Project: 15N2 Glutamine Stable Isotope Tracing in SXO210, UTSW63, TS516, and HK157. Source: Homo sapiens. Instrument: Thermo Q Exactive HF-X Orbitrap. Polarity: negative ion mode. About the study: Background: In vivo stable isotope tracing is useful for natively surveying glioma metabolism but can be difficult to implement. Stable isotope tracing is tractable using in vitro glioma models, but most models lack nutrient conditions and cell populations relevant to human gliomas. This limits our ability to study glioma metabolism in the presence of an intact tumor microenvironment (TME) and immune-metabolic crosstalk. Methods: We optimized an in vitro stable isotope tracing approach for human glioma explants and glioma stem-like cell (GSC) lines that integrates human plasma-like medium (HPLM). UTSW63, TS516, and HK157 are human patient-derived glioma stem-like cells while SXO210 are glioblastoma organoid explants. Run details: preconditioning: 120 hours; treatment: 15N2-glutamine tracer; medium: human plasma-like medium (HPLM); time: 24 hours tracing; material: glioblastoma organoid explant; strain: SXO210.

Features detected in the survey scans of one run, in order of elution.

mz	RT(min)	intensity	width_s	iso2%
288.909	7.74	6.7e5	15	-
102.019	7.74	5.9e5	5	-
212.928	7.74	3.0e5	9	-
406.902	7.74	2.9e5	6	-
128.892	7.74	2.6e5	17	-
233.924	7.74	2.5e5	16	-
364.889	7.74	2.4e5	7	-
178.072	7.74	2.3e5	7	-
136.937	7.74	9.3e4	8	-
290.905	7.74	8.1e4	9	-
289.908	7.74	7.2e4	17	-
157.050	7.76	4.2e5	7	-
185.082	7.76	1.3e5	11	-
221.082	7.76	9.2e4	6	-
481.323	7.76	9.0e4	5	-
133.051	7.76	8.7e4	7	-
199.097	7.76	5.0e4	9	-
112.985	7.78	5.8e5	13	-
159.066	7.78	4.4e5	9	-
143.035	7.78	4.1e5	6	-
142.051	7.78	3.4e5	11	-
130.051	7.78	2.5e5	8	-
171.066	7.78	2.4e5	8	-
127.015	7.78	2.1e5	30	-
201.113	7.78	1.7e5	6	-
125.001	7.78	1.4e5	6	-
158.082	7.78	1.3e5	7	-
144.066	7.78	1.2e5	6	-
179.035	7.78	1.1e5	19	-
113.061	7.78	1.0e5	7	-
156.066	7.78	9.7e4	14	-
328.484	7.78	8.8e4	9	-
110.985	7.78	8.7e4	8	-
192.958	7.78	8.5e4	16	-
242.961	7.78	6.3e4	8	-
125.024	7.78	5.2e4	15	-
144.869	7.80	4.5e5	17	-
118.992	7.80	3.3e5	14	-
197.973	7.80	2.1e5	9	-
173.045	7.80	1.8e5	9	-
138.019	7.80	1.7e5	29	-
144.970	7.80	1.7e5	14	-
128.010	7.80	1.2e5	5	-
303.979	7.80	1.1e5	8	-
215.128	7.80	1.1e5	6	-
328.925	7.80	1.1e5	11	-
218.941	7.80	1.1e5	10	-
330.481	7.80	1.1e5	7	-
407.988	7.80	1.0e5	8	-
212.979	7.80	9.1e4	11	-
70.957	7.80	9.0e4	8	-
515.992	7.80	8.3e4	8	-
516.658	7.80	7.8e4	5	-
445.987	7.80	7.5e4	8	-
106.923	7.80	7.1e4	9	-
163.040	7.80	6.5e4	10	-
694.666	7.80	6.3e4	8	-
142.973	7.82	5.2e5	10	-
105.019	7.82	5.1e5	13	-
140.976	7.82	5.1e5	10	-
80.975	7.82	5.0e5	11	-
129.019	7.82	4.9e5	10	-
144.992	7.82	4.0e5	16	-
195.976	7.82	3.6e5	10	-
193.979	7.82	3.2e5	9	-
163.003	7.82	2.9e5	16	-
168.989	7.82	2.8e5	10	-
115.003	7.82	2.6e5	10	-
218.986	7.82	2.0e5	18	-
123.949	7.82	1.9e5	9	-
103.004	7.82	1.4e5	8	-
159.030	7.82	1.4e5	10	-
409.986	7.82	1.4e5	6	-
164.012	7.82	1.3e5	8	-
329.482	7.82	1.3e5	6	-
838.004	7.82	1.1e5	8	-
108.904	7.82	1.1e5	17	-
356.983	7.82	1.1e5	9	-
168.914	7.82	1.1e5	16	-
301.982	7.82	1.1e5	9	-
246.982	7.82	1.1e5	7	-
137.996	7.82	9.9e4	5	-
464.986	7.82	9.8e4	7	-
262.976	7.82	9.5e4	16	-
498.324	7.82	9.4e4	8	-
250.976	7.82	9.0e4	7	-
355.984	7.82	8.9e4	9	-
120.045	7.82	8.5e4	11	-
197.093	7.82	8.1e4	8	-
172.061	7.82	6.3e4	6	-
286.880	7.82	6.3e4	9	-
695.332	7.82	5.9e4	6	-
463.987	7.82	5.3e4	9	-
164.035	7.84	4.4e5	13	-
87.973	7.84	3.3e5	10	-
89.970	7.84	2.7e5	9	-
84.991	7.84	2.4e5	11	-
82.972	7.84	2.0e5	8	-
112.015	7.84	2.0e5	13	-
145.014	7.84	1.9e5	8	-
129.032	7.84	1.8e5	11	-
125.946	7.84	1.5e5	9	-
126.031	7.84	1.4e5	24	-
204.030	7.84	1.2e5	14	-
248.979	7.84	1.2e5	7	-
837.340	7.84	1.1e5	7	-
517.989	7.84	9.4e4	6	-
194.988	7.84	9.1e4	10	-
98.984	7.84	7.9e4	11	-
180.989	7.84	7.9e4	7	-
184.984	7.85	5.8e5	14	-
148.864	7.85	1.5e5	15	-
144.030	7.85	1.2e5	13	-
156.030	7.85	1.2e5	15	-
462.989	7.85	1.1e5	7	-
146.046	7.85	9.8e4	16	-
498.989	7.85	8.5e4	8	-
91.967	7.85	5.0e4	7	-
140.035	7.87	8.8e4	17	-
397.864	7.87	7.7e4	8	-
145.025	7.87	7.1e4	5	-
395.868	7.87	5.7e4	10	-
129.038	7.89	1.5e5	17	-
123.020	7.89	6.7e4	11	-
160.040	7.89	5.3e4	8	-
174.964	7.91	3.6e5	10	-
234.921	7.91	1.8e5	14	-
200.951	7.91	1.7e5	16	-
236.928	7.91	1.5e5	14	-
173.967	7.91	1.5e5	3	-
176.961	7.91	1.4e5	8	-
233.934	7.91	1.1e5	17	-
348.888	7.91	8.3e4	8	-
197.958	7.93	7.1e5	17	-
254.938	7.93	5.7e5	10	-
379.909	7.93	4.0e5	7	-
251.945	7.93	3.9e5	8	-
234.931	7.93	3.5e5	17	-
112.896	7.93	3.2e5	18	-
199.954	7.93	2.9e5	17	-
287.911	7.93	2.7e5	13	-
364.889	7.93	2.6e5	11	-
253.941	7.93	2.5e5	8	-
132.946	7.93	2.3e5	14	-
334.913	7.93	2.2e5	9	-
248.054	7.93	2.2e5	13	-
208.991	7.93	1.6e5	7	-
164.839	7.93	1.5e5	6	-
162.842	7.93	1.5e5	7	-
366.886	7.93	1.4e5	9	-
268.901	7.93	1.4e5	7	-
125.035	7.93	1.1e5	19	-
92.945	7.93	1.1e5	15	-
289.908	7.93	8.4e4	17	-
311.912	7.95	7.4e5	9	-
246.057	7.95	6.7e5	15	-
380.905	7.95	6.3e5	6	10
260.918	7.95	5.8e5	6	-
434.892	7.95	5.5e5	5	-
146.867	7.95	4.5e5	18	-
181.038	7.95	3.9e5	5	-
302.928	7.95	3.9e5	7	-
225.214	7.95	3.9e5	22	-
406.902	7.95	3.7e5	7	-
356.915	7.95	3.7e5	6	-
275.935	7.95	3.6e5	9	-
196.065	7.95	3.4e5	15	-
127.051	7.95	3.0e5	6	-
364.980	7.95	2.9e5	6	-
483.882	7.95	2.4e5	5	-
165.009	7.95	2.3e5	10	-
484.879	7.95	2.3e5	8	-
301.931	7.95	2.3e5	7	-
355.919	7.95	2.1e5	8	-
169.098	7.95	2.0e5	5	-
327.181	7.95	1.9e5	8	-
298.751	7.95	1.6e5	7	-
362.895	7.95	1.5e5	5	-
78.959	7.95	1.5e5	6	-
147.030	7.95	1.4e5	16	-
433.896	7.95	1.3e5	6	-
318.887	7.95	1.3e5	8	-
238.108	7.95	1.1e5	31	-
157.062	7.95	1.1e5	16	-
134.943	7.95	1.0e5	14	-
124.009	7.95	9.3e4	13	-
290.905	7.95	8.6e4	11	-
200.959	7.95	8.4e4	7	-
213.077	7.95	7.2e4	13	-
132.030	7.97	7.2e5	7	-
134.894	7.97	7.2e5	7	-
212.928	7.97	4.7e5	11	-
225.213	7.97	4.6e5	9	-
379.082	7.97	3.8e5	7	-
284.775	7.97	3.7e5	7	-
150.886	7.97	3.5e5	6	-
143.071	7.97	3.0e5	113	-
277.931	7.97	2.9e5	8	-
152.883	7.97	2.9e5	7	-
201.077	7.97	2.8e5	7	-
